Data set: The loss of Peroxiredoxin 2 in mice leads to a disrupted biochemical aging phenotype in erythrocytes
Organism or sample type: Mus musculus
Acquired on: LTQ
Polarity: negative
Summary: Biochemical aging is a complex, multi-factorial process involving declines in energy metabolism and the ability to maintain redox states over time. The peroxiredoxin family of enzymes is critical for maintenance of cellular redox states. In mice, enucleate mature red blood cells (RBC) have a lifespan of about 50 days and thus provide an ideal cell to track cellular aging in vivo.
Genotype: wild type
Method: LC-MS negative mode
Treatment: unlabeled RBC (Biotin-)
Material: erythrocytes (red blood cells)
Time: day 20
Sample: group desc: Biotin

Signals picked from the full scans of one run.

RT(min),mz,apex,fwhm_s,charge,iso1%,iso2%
0.68,480.7,1.7e4,4,-,-,-
0.68,147.1,1.7e4,4,-,-,-
0.68,408.5,1.7e4,3,-,-,-
0.68,792.3,1.6e4,2,-,-,-
0.68,445.6,1.6e4,2,-,-,-
0.68,653.1,1.6e4,3,-,-,-
0.68,447.5,1.6e4,2,-,-,-
0.68,500.0,1.6e4,3,-,-,-
0.68,608.5,1.6e4,4,-,-,-
0.68,622.6,1.5e4,2,-,-,-
0.68,586.7,1.5e4,5,-,-,-
0.68,536.4,1.5e4,4,-,-,-
0.68,565.8,1.5e4,3,-,-,-
0.68,542.8,1.4e4,5,-,-,-
0.68,441.8,1.4e4,2,-,-,-
0.68,362.6,1.4e4,2,-,-,-
0.68,708.2,1.4e4,2,-,-,-
0.68,670.5,1.4e4,4,-,-,-
0.68,648.7,1.4e4,5,-,-,-
0.68,531.6,1.3e4,4,-,-,-
0.68,583.5,1.3e4,4,-,-,-
0.68,582.5,1.3e4,4,-,-,-
0.68,399.7,1.3e4,1,-,-,-
0.68,709.1,1.3e4,3,-,-,-
0.69,161.0,3.4e5,5,1,4,9
0.69,260.8,9.3e4,4,1,9,24
0.69,312.6,4.6e4,3,1,33,15
0.69,428.5,3.0e4,2,-,-,-
0.69,687.4,2.7e4,3,1,39,-
0.69,493.8,2.6e4,4,-,-,-
0.69,246.9,2.6e4,4,-,-,-
0.69,452.7,2.6e4,3,-,-,-
0.69,489.8,2.6e4,2,-,-,-
0.69,477.8,2.5e4,3,-,-,-
0.69,189.0,2.4e4,2,-,-,-
0.69,534.5,2.3e4,2,-,-,-
0.69,482.3,2.3e4,2,-,-,-
0.69,388.7,2.3e4,4,-,-,-
0.69,122.2,2.3e4,7,-,-,-
0.69,571.8,2.3e4,4,-,-,-
0.69,497.9,2.2e4,2,-,-,-
0.69,631.8,2.2e4,3,-,-,-
0.69,552.7,2.1e4,3,-,-,-
0.69,360.9,2.1e4,5,-,-,-
0.69,668.3,2.1e4,2,1,62,-
0.69,573.8,2.0e4,1,-,-,-
0.69,496.6,2.0e4,3,-,-,-
0.69,492.7,2.0e4,3,-,-,-
0.69,517.6,2.0e4,4,-,-,-
0.69,568.4,1.9e4,4,-,-,-
0.69,429.6,1.9e4,4,-,-,-
0.69,585.5,1.9e4,3,-,-,-
0.69,360.2,1.9e4,4,-,-,-
0.69,423.7,1.8e4,4,-,-,-
0.69,543.6,1.7e4,2,-,-,-
0.69,618.6,1.7e4,3,-,-,-
0.69,645.3,1.7e4,3,-,-,-
0.69,656.0,1.6e4,2,-,-,-
0.69,527.0,1.6e4,3,-,-,-
0.69,480.4,1.6e4,2,-,-,-
0.69,650.4,1.6e4,2,1,56,-
0.69,507.1,1.5e4,4,-,-,-
0.69,648.3,1.4e4,3,-,-,-
0.69,646.5,1.4e4,3,-,-,-
0.69,273.0,1.4e4,4,-,-,-
0.69,755.4,1.4e4,3,-,-,-
0.69,636.1,1.4e4,4,-,-,-
0.69,658.6,1.4e4,4,-,-,-
0.69,680.1,1.3e4,4,-,-,-
0.69,636.9,1.3e4,2,-,-,-
0.69,695.5,1.3e4,4,-,-,-
0.69,448.0,1.3e4,4,-,-,-
0.70,491.7,3.5e4,4,-,-,-
0.70,391.7,2.8e4,4,-,-,-
0.70,385.7,2.7e4,4,-,-,-
0.70,475.7,2.7e4,2,-,-,-
0.70,575.5,2.6e4,3,-,-,-
0.70,555.9,2.5e4,3,-,-,-
0.70,738.1,2.0e4,4,-,-,-
0.70,425.9,2.0e4,4,-,-,-
0.70,448.9,1.9e4,3,-,-,-
0.70,596.5,1.9e4,2,-,-,-
0.70,562.7,1.7e4,4,-,-,-
0.70,721.2,1.7e4,3,-,-,-
0.70,615.8,1.7e4,3,-,-,-
0.70,384.8,1.7e4,5,-,-,-
0.70,675.4,1.6e4,3,-,-,-
0.70,590.5,1.6e4,3,-,-,-
0.70,724.9,1.6e4,3,-,-,-
0.70,649.7,1.6e4,3,-,-,-
0.70,546.9,1.6e4,5,-,-,-
0.70,548.1,1.6e4,4,-,-,-
0.70,507.6,1.6e4,4,-,-,-
0.70,598.3,1.5e4,4,-,-,-
0.70,413.4,1.5e4,4,-,-,-
0.70,839.8,1.4e4,5,-,-,-
0.70,651.7,1.4e4,3,-,-,-
0.70,254.1,1.4e4,6,-,-,-
0.70,799.7,1.3e4,4,-,-,-
0.70,829.5,1.3e4,3,-,-,-
0.71,229.9,3.6e4,4,-,-,-
0.71,268.0,3.5e4,3,-,-,-
0.71,183.2,2.7e4,4,-,-,-
0.71,510.7,2.4e4,4,-,-,-
0.71,224.1,2.0e4,3,-,-,-
0.71,594.6,2.0e4,4,-,-,-
0.71,245.9,2.0e4,4,-,-,-
0.71,574.6,1.7e4,3,-,-,-
0.71,577.8,1.6e4,4,-,-,-
0.71,626.8,1.5e4,4,-,-,-
0.71,730.2,1.4e4,3,-,-,-
0.71,681.0,1.4e4,4,-,-,-
0.71,394.1,1.3e4,5,-,-,-
0.71,226.0,1.3e4,3,-,-,-
0.71,186.1,1.1e6,3,1,8,4
0.71,185.3,2.4e5,3,-,-,-
0.71,270.0,1.8e5,3,1,10,7
0.71,232.1,1.3e5,3,1,15,-
0.71,373.1,9.8e4,3,1,19,12
0.71,411.0,5.6e4,3,1,24,-
0.71,453.6,5.5e4,2,-,-,-
0.71,307.9,5.2e4,3,-,-,-
0.71,372.2,4.5e4,3,-,-,-
0.71,469.7,4.3e4,4,-,-,-
0.71,395.1,4.2e4,3,1,25,15
0.71,353.9,4.2e4,3,-,-,-
0.71,222.2,3.9e4,3,-,-,-
0.71,184.3,3.6e4,3,-,-,-
0.71,291.9,3.5e4,3,-,-,-
0.71,252.0,3.5e4,3,-,-,-
0.71,285.0,3.3e4,3,-,-,-
0.71,276.1,3.1e4,2,1,18,-
0.71,231.0,2.8e4,3,-,-,-
0.71,407.8,2.7e4,3,-,-,-
0.71,124.1,2.7e4,6,-,-,-
0.71,433.0,2.5e4,4,-,-,-
0.71,352.8,2.4e4,2,-,-,-
0.71,494.9,2.1e4,4,-,-,-
0.71,579.0,2.0e4,3,-,-,-
0.71,331.8,2.0e4,3,-,-,-
0.71,577.2,2.0e4,3,-,-,-
0.71,556.6,1.9e4,5,1,47,-
0.71,437.7,1.9e4,4,-,-,-
0.71,559.0,1.8e4,1,1,49,-
0.71,537.8,1.8e4,4,-,-,-
0.71,790.2,1.7e4,2,-,-,-
0.71,843.2,1.7e4,3,-,-,-
0.71,640.8,1.6e4,2,-,-,-
0.71,616.7,1.5e4,4,-,-,-
0.71,329.6,1.5e4,4,-,-,-
0.71,535.0,1.5e4,3,-,-,-
0.71,637.4,1.5e4,4,-,-,-
0.71,727.3,1.4e4,4,1,61,-
0.71,712.7,1.4e4,4,-,-,-
0.71,606.2,1.4e4,4,-,-,-
0.71,656.5,1.3e4,5,-,-,-
0.71,662.6,1.3e4,5,-,-,-
0.72,151.0,2.0e5,4,1,8,-
0.72,285.9,1.2e5,3,1,15,14
0.72,179.1,6.6e4,3,1,16,-
0.72,369.8,5.6e4,3,1,23,-
0.72,167.1,1.9e4,3,-,-,-
0.72,600.1,1.8e4,4,-,-,-
0.72,149.1,1.8e4,6,-,-,-
0.72,329.9,1.5e4,6,-,-,-
0.72,825.2,1.4e4,3,-,-,-
0.72,661.5,1.4e4,2,-,-,-
0.72,475.8,1.4e4,3,-,-,-
0.72,618.2,1.4e4,2,-,-,-
0.72,663.8,1.3e4,3,-,-,-
0.72,346.8,1.3e4,2,-,-,-
0.73,269.1,4.3e4,4,-,-,-
0.74,128.2,1.3e4,2,-,-,-
0.76,173.2,3.6e4,4,-,-,-
0.76,154.1,1.4e4,3,-,-,-
0.77,306.1,4.9e5,2,1,13,-
0.77,355.1,4.1e4,3,1,18,-
0.77,344.1,3.4e4,3,-,-,-
0.77,130.2,1.9e4,3,-,-,-
0.77,354.2,1.7e4,3,-,-,-
0.77,152.4,1.7e4,3,-,-,-
0.77,612.7,1.3e4,2,1,24,18
0.79,207.9,1.9e4,3,1,21,12
0.79,150.3,1.6e4,3,-,-,-
0.80,346.1,7.9e4,3,1,13,4
0.82,228.0,2.0e5,3,1,13,6
0.82,457.0,2.1e4,2,1,21,12
0.82,311.9,1.6e4,3,1,17,7
0.84,113.1,1.6e4,3,-,-,-
0.91,107.1,1.0e5,132,-,-,-
0.95,263.8,4.4e4,3,1,13,4
1.11,151.1,3.4e5,3,1,7,5
1.18,150.3,1.4e4,18,-,-,-
1.23,168.0,7.4e4,2,1,10,-
1.23,455.0,7.0e4,2,1,24,11
1.23,229.8,1.7e4,2,1,16,-
1.25,135.0,3.5e4,2,-,-,-
1.32,661.8,3.0e5,1,1,22,5
1.40,218.1,5.6e4,2,1,12,3
1.41,133.2,7.9e5,2,1,7,-
